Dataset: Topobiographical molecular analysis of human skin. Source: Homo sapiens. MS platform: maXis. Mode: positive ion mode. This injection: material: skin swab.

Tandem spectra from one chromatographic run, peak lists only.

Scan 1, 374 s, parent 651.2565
[151.990,5],[186.137,5],[193.119,5],[231.100,5],[237.115,5],[241.072,5],[249.099,5],[253.104,5],[255.120,5],[265.131,6],[266.090,5],[267.186,5],[277.007,5],[292.161,5],[293.225,5],[307.226,5],[311.191,5],[335.110,5],[337.103,100],[338.109,20],[339.102,8],[339.210,5],[343.158,5],[355.127,6],[365.137,14],[375.265,6],[396.195,6],[428.934,5],[444.092,5],[483.758,5],[523.258,6],[599.404,5],[613.343,5],[619.346,6],[621.396,5],[649.420,6]

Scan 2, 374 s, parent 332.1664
[105.034,12],[109.107,4],[149.059,100],[150.064,10],[169.124,5],[173.072,4],[200.077,4],[222.148,5],[253.113,5],[257.804,4],[259.204,4],[267.916,4],[295.190,4],[309.177,4],[310.195,5],[330.185,4]

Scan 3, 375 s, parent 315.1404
[101.056,7],[105.033,36],[106.036,13],[112.121,8],[121.066,5],[121.107,7],[123.120,10],[139.003,10],[139.108,8],[145.103,8],[149.060,100],[150.065,11],[163.142,8],[166.127,6],[174.971,6],[175.146,8],[179.143,6],[195.050,8],[199.041,7],[235.204,7],[245.226,7],[259.108,6],[260.047,6],[260.212,6],[261.228,6],[263.225,9],[264.246,4],[275.164,6],[277.219,7],[284.920,6],[291.023,7],[297.195,6],[313.214,11]

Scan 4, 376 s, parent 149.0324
[89.007,5],[93.033,10],[100.854,5],[104.875,6],[105.034,27],[121.027,100],[122.029,9],[130.052,4]

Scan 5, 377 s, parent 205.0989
[93.071,5],[109.107,5],[115.940,5],[120.974,5],[121.027,11],[128.950,6],[145.923,5],[149.024,100],[150.026,23],[166.984,4],[203.112,5]

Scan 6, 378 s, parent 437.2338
[143.110,20],[160.994,17],[161.996,17],[167.983,17],[184.060,17],[185.991,21],[195.014,57],[204.015,17],[204.979,54],[217.053,41],[222.993,27],[229.004,21],[235.063,44],[245.052,17],[251.070,18],[253.076,44],[261.042,96],[263.048,19],[265.071,18],[271.096,19],[279.051,51],[283.087,20],[297.065,95],[298.068,20],[298.126,30],[302.135,17],[307.135,100],[308.138,23],[316.146,24],[335.117,33],[336.114,21],[353.127,39],[359.022,22],[397.193,17],[398.097,20],[409.183,20]

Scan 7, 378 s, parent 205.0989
[93.075,7],[121.024,13],[140.965,7],[149.023,100],[150.028,10],[168.032,7],[185.057,6],[186.108,6],[187.015,7],[188.074,5],[196.971,6]

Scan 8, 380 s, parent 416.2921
[100.089,9],[112.089,7],[133.086,7],[141.114,8],[149.021,8],[149.138,8],[151.094,5],[164.078,9],[165.165,7],[215.020,9],[220.976,8],[231.070,8],[257.252,10],[273.107,8],[279.193,8],[283.324,7],[295.197,7],[301.178,8],[319.282,100],[320.293,15],[321.289,5],[322.281,7],[324.165,9],[333.166,7],[336.309,13],[343.132,7],[350.229,7],[357.204,7],[365.158,8],[371.140,7],[374.172,7],[375.296,8],[377.074,7],[383.301,7],[389.692,8],[396.163,8]

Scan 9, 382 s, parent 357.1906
[91.053,11],[105.034,37],[105.111,5],[119.051,8],[120.054,7],[124.119,6],[141.124,4],[147.080,4],[163.075,100],[164.077,9],[171.123,6],[173.108,5],[177.090,31],[178.098,4],[218.086,5],[227.138,5],[241.186,5],[274.202,5],[277.206,5],[279.219,5],[291.074,4],[291.202,6],[293.249,5],[301.295,5],[313.289,5],[320.228,5],[331.295,5],[339.342,5],[355.155,5],[355.275,6],[355.360,5]

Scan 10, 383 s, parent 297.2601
[97.100,5],[105.066,4],[109.103,7],[123.115,6],[135.117,8],[136.121,5],[141.128,10],[142.118,4],[142.138,4],[143.089,4],[151.147,6],[153.125,4],[169.157,30],[182.168,4],[182.883,4],[182.991,6],[183.138,100],[184.139,14],[185.140,5],[188.172,4],[193.116,4],[208.133,4],[217.192,4],[233.228,4],[234.229,5],[243.209,6],[248.118,5],[251.237,86],[252.241,25],[257.246,8],[261.184,4],[261.224,4],[274.179,5],[278.226,7],[279.229,16],[280.236,5]

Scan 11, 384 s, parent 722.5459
[94.075,23],[115.054,24],[141.118,33],[175.100,24],[243.185,24],[246.133,23],[247.217,30],[256.930,23],[265.164,24],[286.271,23],[291.234,24],[305.198,23],[337.272,23],[353.211,23],[363.215,25],[365.134,95],[366.135,56],[379.152,100],[379.286,23],[380.150,23],[381.155,25],[403.167,27],[405.246,25],[435.212,24],[440.221,23],[449.304,25],[467.227,26],[485.356,23],[530.333,32],[565.349,30],[571.759,25],[678.559,28],[703.422,25],[705.471,62],[706.475,46],[720.445,26]

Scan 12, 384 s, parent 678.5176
[93.034,5],[109.103,4],[111.043,5],[117.089,5],[121.066,5],[121.106,5],[133.083,4],[143.091,5],[158.996,5],[164.083,4],[165.088,5],[184.079,5],[215.127,4],[221.139,5],[231.197,4],[236.118,4],[243.100,5],[243.152,5],[297.065,5],[337.104,61],[337.217,5],[338.105,24],[345.036,4],[345.265,5],[353.189,5],[363.248,7],[365.136,100],[366.139,28],[379.144,11],[435.370,4],[555.413,4],[597.316,7],[601.309,5],[626.313,4],[661.452,24],[662.464,6]
